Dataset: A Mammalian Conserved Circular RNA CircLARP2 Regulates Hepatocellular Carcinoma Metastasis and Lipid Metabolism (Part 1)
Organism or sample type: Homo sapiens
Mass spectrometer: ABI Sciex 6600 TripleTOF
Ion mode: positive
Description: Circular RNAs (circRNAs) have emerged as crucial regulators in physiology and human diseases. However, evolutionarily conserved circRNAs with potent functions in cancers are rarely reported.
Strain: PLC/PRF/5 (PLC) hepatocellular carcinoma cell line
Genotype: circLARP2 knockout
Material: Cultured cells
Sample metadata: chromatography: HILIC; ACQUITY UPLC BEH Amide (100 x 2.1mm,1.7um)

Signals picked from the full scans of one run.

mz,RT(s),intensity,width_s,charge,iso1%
900.6804,811,2.6e6,10,-,-
648.6275,812,1.3e7,8,1,45
688.6199,812,8.2e6,7,1,47
874.6644,812,4.6e6,9,1,55
860.2729,812,3.7e6,6,1,72
606.6173,812,3.0e6,6,1,37
895.6960,812,2.4e6,9,-,-
918.6931,814,8.0e6,9,1,63
672.5668,814,3.8e6,6,1,61
640.6220,814,3.0e6,8,1,44
1290.1993,814,2.7e6,5,1,84
679.5576,814,2.5e6,5,1,37
844.6536,814,2.3e6,3,1,61
695.5590,814,1.9e6,9,-,-
669.5417,815,1.2e7,8,1,49
598.5908,815,1.1e7,7,1,48
847.6817,815,5.7e6,9,-,-
685.5147,815,1.8e6,7,1,49
806.6846,816,4.9e6,7,1,62
644.6323,816,2.3e6,6,1,46
848.6872,817,5.1e6,14,-,-
250.2525,817,4.1e6,10,1,23
824.6855,817,3.2e6,9,-,-
664.5860,817,3.0e6,7,1,40
732.5887,817,2.7e6,8,1,40
802.5744,817,2.1e6,8,1,49
630.5784,818,1.6e7,7,1,47
608.5965,818,1.0e7,7,1,45
780.5864,818,5.8e6,10,1,51
670.6091,818,1.5e6,14,1,59
572.5755,818,5.1e6,7,1,41
1022.7461,819,9.3e6,6,1,65
679.5859,819,7.8e6,6,1,47
702.6607,819,3.0e6,6,1,43
1000.7644,820,1.1e7,7,1,63
836.6359,820,4.2e6,5,1,43
617.5847,820,1.9e6,3,-,-
828.6805,821,2.5e7,23,1,47
830.7092,821,1.1e7,6,1,51
658.6484,821,6.7e6,7,1,59
642.6173,821,6.1e6,6,1,47
982.7539,821,5.9e6,7,1,69
600.6066,821,4.0e6,6,1,42
596.5965,821,1.9e6,6,-,-
660.6275,821,1.8e6,9,1,49
575.5009,821,1.6e6,12,-,-
618.6170,821,2.5e7,6,1,45
653.4740,821,2.3e7,6,1,46
676.5497,821,1.4e7,6,1,44
668.6539,821,1.4e7,6,1,45
808.6199,821,4.9e6,7,1,48
682.6103,821,3.0e6,7,1,44
890.6974,821,3.0e6,7,-,-
669.4478,821,3.0e6,6,1,37
772.6558,821,2.7e6,10,1,53
787.6678,821,2.7e6,19,-,-
1201.8255,821,2.6e6,5,1,56
825.6888,821,2.1e6,11,-,-
620.5970,821,1.6e6,8,1,37
1208.0010,822,3.6e6,5,1,87
601.5159,822,2.1e6,11,-,-
1234.0165,822,1.9e6,5,1,99
1179.8438,822,1.8e6,6,1,67
631.4920,823,2.4e7,6,1,40
1019.8055,823,5.8e6,7,1,54
1012.7041,823,3.7e6,5,1,63
1158.0583,823,3.2e6,5,1,77
393.2262,823,2.5e6,6,-,-
790.6675,823,2.1e6,9,1,50
1058.7021,823,2.0e6,5,-,-
803.7012,824,1.9e7,8,1,57
537.5231,824,9.2e6,4,1,32
1132.0412,824,2.9e6,5,1,95
264.2680,825,2.3e7,6,1,17
614.6224,825,1.7e7,6,1,47
650.6429,825,1.4e7,7,1,51
634.6116,825,9.8e6,6,1,53
563.5388,825,8.0e6,6,1,41
794.6846,825,5.2e6,6,1,54
581.5483,825,4.9e6,5,-,-
555.5339,825,3.1e6,5,-,-
262.2523,825,2.2e6,4,-,-
664.4560,825,1.6e6,60,-,-
313.2730,826,1.8e7,6,1,20
341.3043,826,6.2e6,13,1,24
282.2786,826,4.3e6,9,-,-
1174.0554,826,4.3e6,4,1,60
274.2734,826,2.3e6,57,-,-
946.7232,826,1.6e6,4,-,-
818.6617,826,2.3e7,6,1,49
579.5340,826,2.2e7,6,1,44
784.6204,826,2.0e7,8,1,53
645.5413,826,1.4e7,5,1,43
892.6743,826,1.4e7,8,1,61
863.6955,826,1.4e7,6,1,50
605.5502,826,7.7e6,12,1,54
760.6172,826,4.2e6,17,-,-
602.6217,826,3.2e6,5,-,-
635.4995,826,2.9e6,4,-,-
1216.0632,826,2.6e6,3,-,-
